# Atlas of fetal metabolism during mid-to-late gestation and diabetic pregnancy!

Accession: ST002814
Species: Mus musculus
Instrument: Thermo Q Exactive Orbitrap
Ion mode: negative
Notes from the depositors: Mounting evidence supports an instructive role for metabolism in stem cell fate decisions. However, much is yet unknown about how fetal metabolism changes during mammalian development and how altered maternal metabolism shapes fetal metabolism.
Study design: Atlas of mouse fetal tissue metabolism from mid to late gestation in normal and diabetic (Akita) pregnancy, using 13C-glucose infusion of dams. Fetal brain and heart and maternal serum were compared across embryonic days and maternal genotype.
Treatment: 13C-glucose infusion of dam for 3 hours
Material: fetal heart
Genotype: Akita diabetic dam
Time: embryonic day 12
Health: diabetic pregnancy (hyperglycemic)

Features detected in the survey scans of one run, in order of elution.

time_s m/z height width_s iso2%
829 184.9507 2.0e4 31 -
829 258.0038 9.2e3 14 -
829 251.0392 8.4e3 277 -
832 471.8975 8.3e3 28 -
836 118.9407 1.2e5 24 -
836 282.8548 1.1e5 27 -
836 322.8472 3.7e4 27 -
836 300.8528 3.2e4 27 -
836 280.8597 3.1e4 31 -
836 184.9887 2.3e4 55 -
836 358.8492 2.2e4 27 -
836 240.8951 2.1e4 28 -
836 146.9195 2.0e4 27 -
836 138.9308 1.9e4 27 -
836 378.8416 1.5e4 24 -
836 340.8452 1.4e4 14 -
836 380.8312 1.4e4 48 -
836 298.8285 1.4e4 24 -
836 276.8379 1.4e4 27 -
836 402.8133 8.9e3 21 -
836 449.9786 8.8e3 14 -
836 382.8017 7.9e3 17 -
839 471.9602 3.5e4 27 -
839 276.8466 1.8e4 27 -
839 316.8303 1.8e4 31 -
839 320.8521 1.7e4 31 -
839 493.9426 1.6e4 31 -
839 278.8708 1.4e4 24 -
839 294.8483 1.3e4 27 -
839 360.8444 1.2e4 21 -
839 406.8166 9.5e3 17 -
839 422.7939 8.9e3 17 -
839 150.9367 7.1e3 31 -
843 182.8968 4.0e4 14 -
843 388.8190 2.0e4 27 -
843 330.0082 7.3e3 62 -
843 264.1596 7.0e3 69 -
843 146.9860 6.9e3 69 -
843 234.1571 6.9e3 153 -
846 137.9391 2.8e4 534 -
846 83.9927 8.8e3 388 -
850 182.9961 2.4e4 31 -
850 252.9983 1.7e4 21 -
850 76.9899 1.0e4 412 -
853 182.9787 1.8e4 45 -
853 173.1171 7.5e3 223 -
857 356.8037 1.6e4 24 -
857 197.8941 1.1e4 21 -
860 158.9240 1.9e5 27 -
860 362.8210 6.5e4 27 -
860 178.9140 3.4e4 24 -
860 384.8028 3.0e4 27 -
860 380.8186 2.5e4 31 -
860 182.9443 2.2e4 27 -
860 186.9030 2.2e4 27 -
860 551.9269 2.2e4 24 -
860 529.9435 1.7e4 24 -
860 360.8255 1.7e4 27 -
860 438.8155 1.6e4 24 -
860 320.8614 1.4e4 24 -
860 573.9088 1.2e4 24 -
860 166.0602 1.1e4 27 -
860 229.8885 1.1e4 21 -
860 179.9086 1.1e4 17 -
860 418.7779 1.0e4 21 -
860 402.8004 1.0e4 20 -
860 238.8692 7.4e3 86 -
860 424.8209 7.3e3 21 -
863 358.8369 2.7e4 48 -
863 378.7853 1.3e4 21 -
863 460.7980 1.1e4 24 -
863 212.8944 1.1e4 21 -
863 356.8131 1.1e4 17 -
863 235.9526 9.1e3 34 -
867 169.0857 1.0e4 55 -
867 424.7951 8.8e3 42 -
870 123.9450 1.9e4 75 -
870 159.1014 7.9e3 167 -
874 265.1471 7.9e3 62 -
874 386.1807 7.0e3 45 -
877 182.9560 6.2e4 52 -
877 148.0600 1.1e4 528 -
877 166.0598 1.1e4 28 -
877 347.9866 9.7e3 304 -
881 242.9129 8.6e3 267 -
881 132.9657 8.5e3 239 -
881 260.9282 7.0e3 17 -
884 339.1987 1.2e4 505 -
884 415.9905 1.1e4 277 -
884 169.0855 8.3e3 28 -
888 209.8920 2.6e4 21 -
888 442.7872 1.6e4 21 -
888 226.9529 1.1e4 555 -
888 438.8022 1.0e4 45 -
891 398.8230 1.1e5 28 -
891 183.0285 6.2e4 41 -
891 420.8050 2.7e4 28 -
891 182.8990 2.6e4 34 -
891 198.9075 2.0e4 24 -
891 185.0265 1.9e4 72 -
891 312.9132 1.0e4 161 -
891 420.7922 9.2e3 21 -
895 184.9532 1.8e4 123 -
895 99.9702 8.3e3 290 -
898 134.9716 1.3e4 324 -
902 182.9381 5.6e4 17 -
902 350.0191 1.1e4 263 -
905 184.9366 2.0e4 27 -
905 355.0967 1.4e4 416 -
905 166.0599 1.1e4 61 -
905 208.0414 7.4e3 116 -
908 371.9643 1.3e4 267 -
912 258.0037 1.7e4 24 -
912 332.8955 1.2e4 184 -
912 247.9107 7.5e3 61 -
912 356.8663 7.5e3 146 -
915 182.8960 4.3e4 17 -
915 284.0478 1.6e4 287 -
915 132.9828 1.6e4 253 -
915 280.8724 1.2e4 287 -
915 411.9570 1.1e4 280 -
915 169.0858 1.1e4 177 -
915 330.0082 1.1e4 205 -
915 238.9476 1.0e4 274 -
915 235.1806 9.9e3 430 -
915 174.9399 8.1e3 185 -
915 145.9821 7.4e3 17 -
915 378.0438 6.9e3 27 -
919 250.0358 1.1e5 443 -
919 77.0130 7.7e3 45 -
919 116.0784 7.5e3 266 -
922 182.9357 8.1e4 151 -
922 184.9319 2.7e4 82 -
922 175.9317 2.4e4 24 -
922 184.9513 2.1e4 147 -
922 334.0419 9.4e3 257 -
922 330.0384 8.3e3 256 -
925 140.9641 1.1e5 330 -
925 190.9177 1.5e4 260 -
925 478.7890 1.3e4 27 -
925 197.9136 8.6e3 17 -
928 266.0375 1.2e4 287 -
928 150.9367 8.6e3 85 -
928 132.9657 8.0e3 177 -
928 232.9361 7.1e3 48 -
928 249.8755 7.0e3 20 -
932 182.9299 4.2e4 27 -
932 172.9160 1.7e4 296 -
932 297.1521 1.5e4 467 -
932 166.0603 1.2e4 64 -
935 192.1019 7.2e3 112 -
939 182.9812 2.2e4 34 -
939 182.9402 1.5e4 44 -
939 240.0215 1.5e4 284 -
939 248.0792 9.7e3 333 -
939 400.8653 8.0e3 27 -
939 178.0709 7.7e3 126 -
942 182.9370 6.6e4 44 -
942 182.9561 6.4e4 88 -
942 183.0306 1.9e4 17 -
942 312.9116 9.7e3 58 -
942 168.0571 9.4e3 423 -
945 207.0492 8.4e3 297 -
945 264.1597 6.8e3 89 -
949 74.9923 5.0e4 447 -
949 148.9604 2.6e4 267 -
949 155.0700 8.1e3 157 -
952 176.9408 3.3e4 277 -
952 141.9649 1.4e4 290 -
952 194.9388 8.6e3 239 -
952 346.8438 7.4e3 81 -
956 188.9533 1.7e4 290 -
956 146.9646 1.0e4 37 -
959 268.0704 3.5e4 290 -
959 305.9934 2.5e4 300 -
959 266.0098 1.2e4 413 -
959 372.8753 8.2e3 34 -
959 99.0185 7.0e3 34 -
963 184.9366 2.2e4 41 -
963 406.9010 1.7e4 208 -
966 167.0525 1.3e4 518 -
966 224.9981 6.9e3 120 -
969 214.9327 1.7e4 267 -
969 182.9261 7.8e3 31 -
969 234.1572 7.3e3 163 -
973 158.9746 2.1e4 324 -
973 388.0284 9.8e3 205 -
973 77.0130 7.2e3 41 -
976 182.9300 3.5e4 61 -
976 314.8853 2.5e4 188 -
976 159.1014 8.0e3 102 -
976 214.0697 7.8e3 233 -
976 100.0025 7.0e3 34 -
979 183.0291 4.3e4 17 -
979 280.9046 2.5e4 274 -
979 251.1644 7.8e3 163 -
979 418.0238 7.2e3 157 -
979 177.0909 7.1e3 95 -
983 172.9754 1.1e4 260 -
983 232.9362 7.6e3 61 -
986 134.9597 3.9e4 501 -
986 142.9617 1.5e4 320 -
990 166.0762 1.4e4 222 -
990 234.9252 1.3e4 218 -
990 216.9299 8.7e3 31 -
990 256.9150 7.5e3 75 -
993 156.9474 1.7e4 191 -
997 172.9690 1.5e5 222 -
997 328.9240 5.4e4 208 -
997 256.8897 1.9e4 277 -
997 234.9317 1.8e4 222 -
1000 250.9469 1.3e5 191 -
1000 224.0818 1.5e4 591 -
1000 212.9494 1.3e4 174 -
1000 328.8865 7.8e3 136 -
1000 111.0437 7.7e3 343 -
1003 184.9532 1.8e4 34 -
1003 232.9486 1.3e4 129 -
1003 166.0296 1.3e4 95 -
1003 196.9400 1.2e4 201 -
1003 447.9947 1.1e4 181 -
1003 133.0168 1.1e4 440 -
1003 312.9128 1.0e4 58 -
1003 366.0462 9.9e3 132 -
1003 75.9931 8.2e3 236 -
1003 292.9156 8.0e3 116 -
1003 316.8808 7.3e3 31 -
1007 254.9183 8.9e4 205 -
1007 290.0163 2.1e4 270 -
1007 173.9687 8.4e3 174 -
1010 168.9598 4.2e4 194 -
1010 152.9821 2.3e4 174 -
1010 252.9427 1.5e4 191 -
1010 336.8668 1.4e4 150 -
1010 268.9194 1.1e4 174 -
1010 255.9178 1.0e4 205 -
1010 276.9261 8.1e3 136 -
1014 174.9731 6.9e3 41 -
1017 154.9708 2.9e4 156 -
1017 354.0410 1.6e4 166 -
1017 251.9463 1.5e4 180 -
1017 72.9683 1.1e4 454 -
1017 254.0694 7.5e3 160 -
1017 174.9399 7.1e3 37 -
1021 154.9583 3.7e4 229 -
1021 288.0696 2.4e4 194 -
1021 354.8774 2.4e4 177 -
1021 138.9814 8.8e3 173 -
1021 210.9251 8.7e3 119 -
1021 274.9180 8.2e3 177 -
1024 182.9303 3.8e4 51 -
1024 182.9979 2.6e4 17 -
1024 123.9450 1.9e4 41 -
1024 192.9745 1.9e4 177 -
1024 166.0600 1.2e4 31 -
1024 198.9484 1.1e4 198 -
1024 184.9943 8.4e3 37 -
1024 260.9356 7.3e3 68 -
1027 158.9241 6.8e3 37 -
1031 194.9511 1.1e5 211 -
1031 182.9803 2.4e4 48 -
1031 156.9069 2.0e4 37 -
1031 184.9369 1.8e4 65 -
1031 254.9305 1.6e4 153 -
1031 231.9142 1.3e4 317 -
1031 118.0076 1.3e4 256 -
1031 299.8628 1.2e4 27 -
1031 216.9147 7.8e3 82 -
1031 158.9074 7.0e3 17 -
1034 182.8958 3.0e4 41 -
1034 194.9633 1.8e4 133 -
1034 176.9346 1.7e4 238 -
1034 182.9425 1.4e4 54 -
1034 184.9777 6.8e3 34 -
1037 294.9107 2.7e4 201 -
1037 165.9420 1.9e4 327 -
1037 296.8816 1.3e4 143 -
1037 166.0604 1.1e4 47 -
1037 166.0777 1.1e4 41 -
1037 281.2478 9.5e3 177 -
1037 160.9086 7.2e3 17 -
1041 276.9005 1.4e4 174 -
1041 296.8996 1.1e4 184 -
1041 120.9950 8.8e3 198 -
1041 116.0784 7.6e3 20 -
1044 178.9742 3.4e4 232 -
1044 320.8897 1.0e4 160 -
1048 300.9037 2.0e4 170 -
1048 260.9230 1.7e4 133 -
1048 189.9574 1.6e4 287 -
1048 316.8923 1.5e4 71 -
1048 346.8760 1.2e4 205 -
1048 344.8517 1.1e4 170 -
1048 327.9840 9.0e3 307 -
1048 141.0542 7.8e3 267 -
1051 440.0055 9.5e3 218 -
1051 156.9507 8.8e3 222 -
1051 304.8597 7.4e3 54 -
1051 173.1171 7.0e3 38 -
1058 180.9569 9.3e4 297 -
1058 272.0180 4.2e4 304 -
1058 288.8858 3.6e4 51 -
1058 298.9395 1.4e4 51 -
1058 224.9469 1.1e4 270 -
1058 235.9037 1.1e4 51 -
1058 393.9554 7.7e3 58 -
1058 121.0137 6.9e3 71 -
1061 222.9139 1.4e5 290 -
1061 182.9357 7.6e4 51 -
1061 290.0285 6.4e4 301 -
1061 234.9439 4.4e4 126 -
1061 292.9083 1.9e4 51 -
1061 355.9999 1.9e4 44 -
1061 316.0438 1.9e4 297 -
1061 248.9268 1.6e4 58 -
1061 288.8943 1.5e4 235 -
1061 234.9562 1.2e4 89 -
1061 227.9149 1.1e4 65 -
1061 366.8749 1.1e4 48 -
1061 422.0079 9.9e3 37 -
1061 410.8232 9.8e3 27 -
1061 294.9227 9.6e3 112 -
1061 348.8734 9.4e3 37 -
1061 460.8409 8.7e3 61 -
1061 83.0236 8.4e3 27 -
1065 200.9562 1.5e5 85 -
1065 246.9290 9.6e4 92 -
1065 224.9146 5.5e4 85 -
1065 306.8964 3.4e4 64 -
1065 258.9471 1.7e4 160 -
1065 206.9363 1.7e4 290 -
1065 426.8535 1.4e4 41 -
1065 448.8353 1.4e4 41 -
1065 342.8717 1.2e4 99 -
1065 382.8641 1.1e4 34 -
1065 255.8999 1.0e4 37 -
1065 346.8438 9.6e3 85 -
1065 521.9541 9.5e3 54 -
1065 156.0111 7.9e3 68 -
1065 236.9328 7.8e3 38 -
1065 97.0393 7.8e3 187 -
1065 302.9047 7.4e3 34 -
1065 159.1014 6.9e3 21 -
1068 247.9111 1.7e4 44 -
1068 282.9044 1.3e4 208 -
1068 226.9356 8.9e3 37 -
1068 412.8472 8.7e3 38 -
1068 245.9767 8.3e3 54 -
1072 312.0103 9.6e4 82 -
1072 204.9121 8.4e4 242 -
1072 244.9049 7.3e4 48 -
1072 262.9071 5.5e4 68 -
1072 300.9157 3.5e4 48 -
1072 146.9646 1.8e4 44 -
1072 300.8934 1.5e4 27 -
1072 286.9216 1.4e4 37 -
1072 388.8654 1.4e4 20 -
1072 406.8797 1.3e4 30 -
1072 145.0856 7.2e3 31 -
1075 266.9284 1.5e5 37 -
1075 328.8781 9.2e4 41 -
1075 394.8493 7.3e4 34 -
1075 377.9817 7.1e4 41 -
1075 310.8767 6.4e4 34 -
1075 306.9208 5.7e4 31 -
1075 312.9008 5.3e4 48 -
1075 182.8969 4.8e4 34 -
1075 264.9076 4.3e4 41 -
1075 352.8930 3.8e4 34 -
1075 418.8649 3.8e4 31 -
1075 183.0305 2.5e4 27 -
1075 330.8797 2.5e4 27 -
1075 239.9286 2.2e4 24 -
1075 505.9902 1.5e4 34 -
1075 271.9074 1.5e4 37 -
1075 414.8454 1.4e4 24 -
1075 240.9490 1.4e4 30 -
1075 308.8815 1.4e4 37 -
1075 295.9218 1.4e4 37 -
1075 353.8750 1.3e4 24 -
1078 372.8921 9.7e4 24 -
1078 291.8944 9.1e4 21 -
1078 332.8999 7.0e4 31 -
1078 438.8637 6.6e4 24 -
1078 350.8690 6.0e4 27 -
1078 416.8408 5.8e4 24 -
1078 250.9197 5.6e4 24 -
1078 434.8417 5.1e4 27 -
1078 370.8715 3.9e4 24 -
1078 417.9742 3.8e4 34 -
1078 500.8122 3.6e4 20 -
1078 258.9084 3.5e4 17 -
1078 182.9297 3.0e4 34 -
1078 436.8431 3.0e4 21 -
1078 378.8722 2.9e4 37 -
1078 456.8326 2.7e4 21 -
1078 606.7767 2.3e4 17 -
1078 238.9123 2.2e4 20 -
1078 483.9451 2.2e4 27 -
1078 522.8039 2.1e4 21 -
